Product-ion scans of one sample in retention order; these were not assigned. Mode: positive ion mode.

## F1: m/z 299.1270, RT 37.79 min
243.065 17
187.002 100
153.014 11
130.939 46

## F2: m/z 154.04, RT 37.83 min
149.973 100
131.962 79
79.984 13
59.074 27
58.066 43

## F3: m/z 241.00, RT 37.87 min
232.004 29
223.979 32
219.783 19
213.993 100
168.163 17
150.892 16
126.046 21
83.092 18

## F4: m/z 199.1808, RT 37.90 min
199.182 77
111.118 19
100.077 30
74.097 100
69.071 21

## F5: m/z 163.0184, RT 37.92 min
163.019 100
156.867 3
145.044 2
139.019 11
121.008 5
105.034 16
95.989 2

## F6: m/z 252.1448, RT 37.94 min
252.145 100
241.990 4
174.994 4
132.102 4
104.108 36
98.985 62
72.911 3
59.054 3
59.050 4

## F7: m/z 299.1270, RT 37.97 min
243.065 15
187.002 100
153.014 7
130.939 38

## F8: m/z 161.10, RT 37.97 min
161.097 100
137.030 8
133.065 28
119.020 29

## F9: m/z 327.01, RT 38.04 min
251.000 16
179.911 4
174.993 58
160.029 4
152.921 4
98.985 100

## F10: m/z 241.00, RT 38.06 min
232.005 41
223.978 29
213.994 100
198.165 18
63.897 18

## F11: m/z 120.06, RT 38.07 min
120.056 100
97.009 4
91.055 16
88.115 4
82.875 4
65.040 5
54.920 3

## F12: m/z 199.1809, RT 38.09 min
199.182 86
111.118 15
100.077 41
95.061 4
74.098 100
69.071 14

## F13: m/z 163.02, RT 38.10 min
163.019 100
139.019 7
133.154 3
121.009 5
105.035 19
94.976 3
67.921 3

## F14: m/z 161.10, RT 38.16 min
161.097 100
133.065 9
119.020 29
87.454 5
71.234 6
61.381 6
56.375 5
56.204 5
51.879 5
50.821 5
50.309 5

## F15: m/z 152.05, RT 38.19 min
152.048 100
107.086 2
66.892 1
59.074 17
58.066 15
54.929 1

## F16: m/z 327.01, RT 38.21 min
251.001 16
174.993 60
98.985 100

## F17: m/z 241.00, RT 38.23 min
232.004 61
223.979 60
213.993 100
51.062 11

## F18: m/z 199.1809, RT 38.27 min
199.182 83
111.118 36
100.076 34
74.098 100
69.071 17

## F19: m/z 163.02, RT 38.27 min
163.019 100
139.019 14
121.009 4
105.035 21
101.106 3

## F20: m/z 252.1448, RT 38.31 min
252.144 100
174.994 6
104.108 35
98.985 68
59.050 3

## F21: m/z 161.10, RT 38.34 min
161.097 100
133.065 12
119.020 29
99.120 7
59.044 5

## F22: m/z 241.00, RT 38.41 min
232.004 73
223.977 38
213.994 100
171.909 17

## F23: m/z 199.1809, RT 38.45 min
199.182 66
111.118 20
100.077 31
74.098 100
69.071 17

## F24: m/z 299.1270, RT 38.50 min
243.065 20
187.002 100
153.014 7
130.939 42

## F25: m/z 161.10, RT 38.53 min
161.097 100
138.021 5
133.066 17
119.020 20
91.004 4
80.076 4
50.013 3

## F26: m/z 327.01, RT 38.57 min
251.000 14
174.993 48
98.985 100

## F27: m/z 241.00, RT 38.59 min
232.005 94
223.977 25
213.993 100
212.892 22

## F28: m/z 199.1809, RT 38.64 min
199.182 74
111.118 23
100.077 24
74.098 100
69.071 14

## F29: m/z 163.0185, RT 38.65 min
163.019 100
139.019 11
121.009 4
105.035 20

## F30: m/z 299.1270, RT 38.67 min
243.065 20
187.002 100
153.014 6
130.939 47
57.071 4

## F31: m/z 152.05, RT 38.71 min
152.048 100
74.061 1
59.074 18
58.066 13
54.039 1

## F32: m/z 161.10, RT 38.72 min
161.097 100
146.073 5
133.066 21
119.020 26
82.083 4
74.049 5

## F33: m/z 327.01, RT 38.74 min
282.997 5
266.138 5
251.000 18
174.993 70
98.985 100
82.044 4

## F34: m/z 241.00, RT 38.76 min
232.005 35
223.976 30
213.993 100

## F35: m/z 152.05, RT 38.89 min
152.048 100
97.065 1
78.921 2
59.074 21
58.066 14

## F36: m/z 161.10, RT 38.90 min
161.097 100
152.875 6
137.030 6
133.066 13
119.020 33

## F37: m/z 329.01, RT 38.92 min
252.998 16
176.990 17
174.993 34
98.985 100

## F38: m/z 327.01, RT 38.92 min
251.000 22
174.993 63
107.062 4
98.985 100
96.989 4

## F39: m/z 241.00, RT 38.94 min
232.004 34
223.978 34
213.993 100
212.879 20
58.896 16

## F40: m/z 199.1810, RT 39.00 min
199.182 84
111.118 26
100.076 29
83.087 4
74.098 100
69.071 20

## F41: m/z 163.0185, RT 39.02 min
163.019 100
139.019 4
136.951 4
121.009 4
105.034 22

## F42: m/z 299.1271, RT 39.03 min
243.065 16
187.002 100
153.015 4
130.939 44

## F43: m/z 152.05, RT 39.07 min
152.048 100
107.086 2
59.074 16
58.066 14
57.011 1

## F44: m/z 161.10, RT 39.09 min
161.097 100
133.066 9
119.086 5
119.020 31
60.962 5

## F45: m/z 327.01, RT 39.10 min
251.001 15
174.993 42
98.985 100

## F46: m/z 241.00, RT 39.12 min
232.004 88
223.978 32
213.993 100
124.906 18

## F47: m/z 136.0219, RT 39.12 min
136.022 100
101.078 3
93.071 5
81.071 4
59.082 2

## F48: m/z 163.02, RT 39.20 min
163.019 100
139.019 14
105.035 22
66.945 3

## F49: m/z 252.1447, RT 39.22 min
252.145 100
137.851 4
104.108 32
98.985 51
97.906 3
77.971 4
56.971 3

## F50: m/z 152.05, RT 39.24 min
152.048 100
107.086 2
90.901 1
77.086 2
59.074 22
58.066 18

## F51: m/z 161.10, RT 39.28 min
161.097 100
137.030 6
133.066 11
119.020 27

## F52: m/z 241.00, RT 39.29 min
232.004 46
223.981 39
213.993 100
182.193 19

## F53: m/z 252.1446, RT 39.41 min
252.144 100
108.990 3
104.108 31
98.985 47
59.050 4

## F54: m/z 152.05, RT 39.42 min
152.048 100
107.087 2
93.071 2
59.074 16
58.066 11

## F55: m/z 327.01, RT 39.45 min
251.001 24
174.993 50
98.985 100

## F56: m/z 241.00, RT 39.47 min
232.003 43
223.978 39
213.993 100
153.110 28
134.102 32

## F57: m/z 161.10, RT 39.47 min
161.097 100
133.065 11
119.020 24
101.009 5

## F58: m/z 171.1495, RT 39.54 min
171.150 100
89.072 51
83.087 7
72.045 27

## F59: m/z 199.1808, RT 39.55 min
199.182 77
111.118 23
100.077 33
74.098 100
69.071 15

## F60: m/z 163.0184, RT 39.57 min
163.019 100
139.019 7
121.017 3
121.009 5
110.121 3
105.034 19

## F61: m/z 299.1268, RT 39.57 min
243.065 19
187.002 100
153.013 7
130.939 50
57.071 4

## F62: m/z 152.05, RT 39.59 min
152.048 100
107.086 2
59.074 20
58.066 13
54.010 1

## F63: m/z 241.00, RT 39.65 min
232.004 100
223.977 72
213.994 59
212.935 25
166.911 29
163.795 24

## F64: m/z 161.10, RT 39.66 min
161.097 100
133.066 11
128.881 5
119.020 13
90.919 5
58.916 4

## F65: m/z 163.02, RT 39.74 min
163.019 100
139.019 5
121.009 6
112.881 4
105.034 24
97.017 3
80.961 3
57.007 3

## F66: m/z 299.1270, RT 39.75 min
243.065 17
187.002 100
153.014 11
130.939 37

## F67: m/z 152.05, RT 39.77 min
152.048 100
134.061 2
89.061 2
59.074 19
58.066 12

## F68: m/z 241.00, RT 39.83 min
232.004 42
227.777 22
223.977 38
213.993 100
145.181 22

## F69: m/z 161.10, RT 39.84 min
161.097 100
133.065 12
119.020 36
52.970 4

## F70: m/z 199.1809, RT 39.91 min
199.182 84
111.117 31
100.077 35
83.086 4
74.098 100
69.071 16

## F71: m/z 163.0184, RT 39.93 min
163.019 100
139.019 5
105.034 14
81.012 3
63.095 2
51.963 2

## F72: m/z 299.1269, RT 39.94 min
243.064 15
187.002 100
153.014 5
130.939 38
57.071 4

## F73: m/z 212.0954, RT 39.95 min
212.096 100
180.986 2
92.072 2
90.092 4
88.077 12

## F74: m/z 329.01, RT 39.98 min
252.999 6
176.990 16
174.993 25
98.985 100

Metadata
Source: Mycobacterium_sp
Mass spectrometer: Q Exactive
Preparation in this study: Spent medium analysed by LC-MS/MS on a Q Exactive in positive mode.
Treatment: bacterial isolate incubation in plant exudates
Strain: URHB0044
Method: Q Exactive, positive mode, LC-MS/MS
Material: spent medium
Study: Avena isolates exudates uptake
Tags: Avena, isolates, exudates, uptake
